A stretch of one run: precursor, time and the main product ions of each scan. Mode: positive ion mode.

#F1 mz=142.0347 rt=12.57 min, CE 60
strong (>30%): 86.9927 100.0244 105.0033 128.0193
medium (5-30%): 68.9822 82.0137 110.0089 118.0350 119.0190 123.0140
weak (<5%): 56.9424 58.0653 59.9303 72.9372 100.1122 113.0191 113.9638 114.0401 118.9674 132.0506 137.0297 142.0350

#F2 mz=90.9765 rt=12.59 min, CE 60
strong (>30%): 62.9818
medium (5-30%): 53.1158 60.4604 61.2347 67.6500

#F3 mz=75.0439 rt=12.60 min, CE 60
strong (>30%): 75.0441 75.0998
weak (<5%): 74.9878

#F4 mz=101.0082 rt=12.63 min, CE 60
strong (>30%): 59.0493 69.0699
weak (<5%): 86.9927

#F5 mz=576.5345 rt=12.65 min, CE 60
strong (>30%): 90.9768
medium (5-30%): 91.0915 107.0492 158.9638 220.9338 377.3487 447.2259 456.1317

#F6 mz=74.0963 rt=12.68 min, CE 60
strong (>30%): 74.0965
weak (<5%): 74.0601 74.0681

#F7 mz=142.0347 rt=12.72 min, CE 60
strong (>30%): 86.9927 100.0244 105.0033 128.0193
medium (5-30%): 56.9425 68.9821 82.0139 118.0350 119.0190 123.0139 142.0349
weak (<5%): 58.0652 59.9303 72.9370 100.1124 110.0091 113.0191 113.9638 114.0402 118.9676 132.0509 137.0297

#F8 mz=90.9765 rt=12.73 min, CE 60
strong (>30%): 62.9818
medium (5-30%): 70.0438

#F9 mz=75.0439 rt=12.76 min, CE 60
strong (>30%): 75.0441 75.0998
weak (<5%): 74.9880

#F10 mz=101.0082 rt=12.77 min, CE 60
strong (>30%): 59.0493 69.0699
weak (<5%): 86.9929

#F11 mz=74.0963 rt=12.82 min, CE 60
strong (>30%): 74.0965
weak (<5%): 74.0601 74.0681

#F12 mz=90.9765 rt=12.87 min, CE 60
strong (>30%): 62.9818
medium (5-30%): 55.9585 56.0881

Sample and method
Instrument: Thermo Q Exactive Orbitrap
Study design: Fruits of Cormus domestica were analysed by metabolomics at three ripening stages after harvest to describe chemical composition and nutraceutical properties. Fruits from three trees were stored about 2 weeks per stage and sampled at T1, T2 and T3.
Method: positive mode, data-dependent top5 MS2
Run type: standard
Material: cytokinin standard mix
Run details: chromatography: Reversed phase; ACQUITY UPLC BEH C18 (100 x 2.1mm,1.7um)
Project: Metabolomics analysis of Cormus domestica (L.) fruits and the valorisation of an ethnobotanical heritage of culinary and medicinal uses in Italy
Repository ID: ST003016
